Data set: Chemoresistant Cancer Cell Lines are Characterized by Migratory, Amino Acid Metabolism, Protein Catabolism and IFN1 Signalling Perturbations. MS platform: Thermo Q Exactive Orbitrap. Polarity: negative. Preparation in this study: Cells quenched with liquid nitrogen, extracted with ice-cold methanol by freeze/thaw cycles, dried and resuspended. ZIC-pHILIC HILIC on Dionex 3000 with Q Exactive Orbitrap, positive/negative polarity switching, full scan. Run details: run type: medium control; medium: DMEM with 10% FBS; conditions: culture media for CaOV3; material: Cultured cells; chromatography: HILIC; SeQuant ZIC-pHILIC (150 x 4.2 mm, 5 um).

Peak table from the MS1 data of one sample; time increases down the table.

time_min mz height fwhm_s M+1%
28.88 321.7836 3.9e5 55 -
28.88 139.8966 2.9e5 20 -
28.88 546.5018 2.5e5 15 -
28.88 170.9966 1.7e5 26 -
28.89 185.8506 2.6e5 11 -
28.91 121.9495 2.2e5 71 -
28.92 544.5039 2.7e5 42 -
28.94 180.8639 1.2e6 98 -
28.94 283.7659 5.3e5 55 -
28.94 506.5626 2.4e5 69 -
28.95 210.8630 1.4e6 129 -
28.95 89.0247 1.4e6 5 -
28.95 285.7640 8.1e5 70 -
28.95 336.7323 5.7e5 59 -
28.95 123.9287 3.3e5 100 -
28.95 170.8628 2.1e5 56 -
28.95 323.7818 2.1e5 38 -
28.95 267.7982 1.8e5 41 -
29.00 234.8491 6.2e5 57 -
29.00 320.7196 4.8e5 69 -
29.00 207.8089 2.6e5 8 -
29.00 542.5056 2.1e5 43 -
29.00 289.7602 1.7e5 47 -
29.02 89.0241 1.8e6 10 -
29.02 260.7958 9.9e5 96 -
29.02 338.7300 8.4e5 88 -
29.02 402.6494 6.6e5 76 -
29.02 340.7285 6.2e5 74 -
29.02 371.9427 2.0e5 37 -
29.03 205.8580 4.6e5 50 -
29.03 203.8599 3.6e5 25 -
29.03 185.8904 2.2e5 13 -
29.03 187.8889 1.8e5 9 -
29.05 256.7997 1.7e6 91 -
29.09 119.9513 4.5e5 68 -
29.09 186.8308 1.9e5 58 -
29.11 214.8590 4.0e5 89 -
29.14 212.8613 1.4e6 116 -
29.14 508.5609 2.4e5 67 -
29.14 388.7279 2.3e5 5 -
29.14 381.2026 2.3e5 31 -
29.15 287.7618 5.2e5 60 -
29.17 205.7992 6.3e5 5 -
29.17 203.8020 5.1e5 5 -
29.17 207.7958 2.5e5 6 -
29.17 294.7085 2.3e5 4 -
29.17 185.8395 2.3e5 21 -
29.18 89.0241 1.9e6 10 -
29.18 305.7278 1.7e6 120 -
29.18 301.7321 1.1e6 120 -
29.18 376.6947 3.7e5 60 -
29.18 372.6982 2.3e5 88 -
29.20 143.9185 1.1e6 129 -
29.20 205.8478 7.2e5 130 -
29.20 205.8696 4.2e5 14 -
29.20 169.8731 3.9e5 77 -
29.20 205.8055 3.8e5 48 -
29.20 203.8714 3.4e5 17 -
29.20 207.8498 2.7e5 23 -
29.20 187.8836 2.6e5 11 -
29.20 342.7263 2.2e5 67 -
29.21 203.8081 3.2e5 21 -
29.23 404.6478 3.1e5 66 -
29.24 374.6966 4.7e5 58 -
29.26 203.7965 3.0e5 9 -
29.26 207.8090 2.9e5 5 -
29.26 141.9150 1.9e5 75 -
29.26 123.9062 1.7e5 52 -
29.27 189.8368 2.3e5 36 -
29.27 262.7943 2.1e5 65 -
29.30 250.8167 9.8e5 89 -
29.30 248.8190 8.7e5 68 -
29.30 203.8140 5.8e5 175 -
29.30 275.8377 3.9e5 47 -
29.30 280.7949 3.9e5 79 -
29.30 252.8148 3.7e5 84 -
29.30 277.8362 3.7e5 16 -
29.32 89.0241 1.7e6 5 -
29.33 233.8264 1.9e5 5 -
29.38 307.7256 7.1e5 137 -
29.41 205.8002 4.4e5 7 -
29.41 205.8688 4.2e5 5 -
29.41 203.8029 3.7e5 5 -
29.41 203.8702 3.5e5 4 -
29.41 187.8388 2.5e5 36 -
29.43 465.6272 1.7e5 27 -
29.47 339.7492 2.1e5 107 -
29.47 324.7703 1.9e5 39 -
29.49 203.8498 5.5e5 85 -
29.49 185.8848 2.6e5 17 -
29.50 221.8113 1.8e5 7 -
29.52 171.1024 1.8e5 24 -
29.55 226.8402 2.6e5 40 -
29.55 115.0761 2.0e5 18 -
29.58 219.8635 2.2e5 27 -
29.58 322.7576 1.9e5 16 -
29.59 188.8287 1.9e5 58 -
29.61 390.6648 3.8e5 83 -
29.61 231.8291 1.8e5 27 -
29.62 203.8744 2.1e5 12 -
29.64 186.9053 8.8e5 108 -
29.64 225.1490 1.7e5 16 -
29.65 392.6627 8.4e5 110 -
29.65 205.7948 6.5e5 18 -
29.65 203.7973 5.7e5 14 -
29.65 396.6578 5.2e5 75 -
29.65 294.7019 3.5e5 11 -
29.65 205.8730 2.9e5 12 -
29.65 207.7929 2.5e5 15 -
29.65 292.7040 2.3e5 15 -
29.65 319.7853 2.2e5 26 -
29.65 185.8366 2.1e5 11 -
29.65 463.6292 2.0e5 22 -
29.65 294.8191 1.9e5 16 -
29.68 412.6265 2.1e5 12 -
29.68 224.8016 2.1e5 15 -
29.70 205.8646 5.2e5 20 -
29.70 157.0502 2.3e5 32 -
29.70 207.8622 2.0e5 20 -
29.76 89.0242 1.7e6 26 -
29.76 294.1790 1.8e5 11 -
29.77 203.8498 4.5e5 10 -
29.81 465.6275 2.2e5 16 -
29.81 269.2478 1.8e5 10 -
29.82 205.7999 4.6e5 6 -
29.82 203.8025 4.3e5 7 -
29.82 203.8699 4.2e5 11 -
29.82 205.8692 3.9e5 4 -
29.82 294.7096 2.5e5 7 -
29.84 321.7572 1.8e5 69 -
29.85 315.7316 1.9e5 15 -
29.88 207.8499 2.5e5 11 -
29.88 515.3314 2.3e5 8 -
29.88 228.8388 2.2e5 10 -
29.88 123.9062 1.9e5 18 -
29.90 203.8672 5.0e5 28 -
29.90 309.1733 2.0e5 15 -
29.90 186.8309 1.8e5 30 -
29.91 205.7932 5.0e5 12 -
29.91 203.7962 3.8e5 9 -
29.91 294.6993 2.9e5 7 -
29.94 203.8082 2.8e5 63 -
29.94 302.7967 1.8e5 15 -
29.96 317.7713 2.4e5 17 -
29.96 200.1735 2.3e5 45 -
29.97 296.8186 1.7e5 9 -
29.99 205.8649 6.1e5 10 -
29.99 135.0448 1.7e5 13 -
30.02 188.9034 4.3e5 71 -
30.02 271.8648 1.9e5 12 -
30.03 89.0242 1.7e6 14 -
30.05 205.8579 4.0e5 34 -
30.05 203.8022 3.7e5 5 -
30.05 117.0190 1.9e5 20 -
30.08 292.0104 2.1e5 27 -
30.09 180.9342 2.0e5 71 -
30.11 741.5024 2.6e5 16 -
30.13 224.8016 2.0e5 26 -
30.14 123.8968 1.9e5 36 -
30.17 203.8596 2.4e5 29 -
30.19 205.8651 4.6e5 48 -
30.19 205.8056 3.8e5 45 -
30.19 294.7993 3.6e5 13 -
30.19 203.7964 2.0e5 8 -
30.22 98.9301 2.0e5 29 -
30.25 281.2485 1.8e5 38 -
30.26 404.7026 2.1e5 73 -
30.26 286.8015 2.0e5 37 -
30.29 94.9803 5.2e5 128 -
30.31 89.0242 1.8e6 21 -
30.31 475.6296 2.2e5 27 -
30.31 385.7216 1.7e5 17 -
30.34 205.8159 5.1e5 129 -
30.34 203.8184 4.5e5 130 -
30.37 292.8010 2.5e5 10 -
30.37 406.7008 2.1e5 57 -
30.37 315.7733 2.0e5 45 -
30.37 188.8287 1.9e5 57 -
30.37 369.9441 1.7e5 16 -
30.41 98.9666 3.3e5 57 -
30.43 394.7223 2.0e5 12 -
30.43 221.1541 1.8e5 26 -
30.43 123.8965 1.7e5 10 -
30.47 205.8000 3.5e5 9 -
30.47 203.8027 3.1e5 8 -
30.47 294.7100 2.2e5 7 -
30.47 187.8388 1.9e5 7 -
30.49 89.0242 1.6e6 6 -
30.49 139.0067 1.8e5 103 -
30.50 205.8682 5.3e5 25 -
30.57 117.0189 1.7e5 8 -
30.58 294.7992 4.1e5 14 -
30.58 292.8010 2.7e5 5 -
30.61 177.0917 2.1e5 34 -
30.63 89.0241 1.6e6 9 -
30.63 221.1540 1.8e5 5 -
30.66 394.7218 1.8e5 69 -
30.67 106.0408 1.3e6 9 -
30.67 139.9172 3.9e5 6 -
30.69 123.8968 1.8e5 15 -
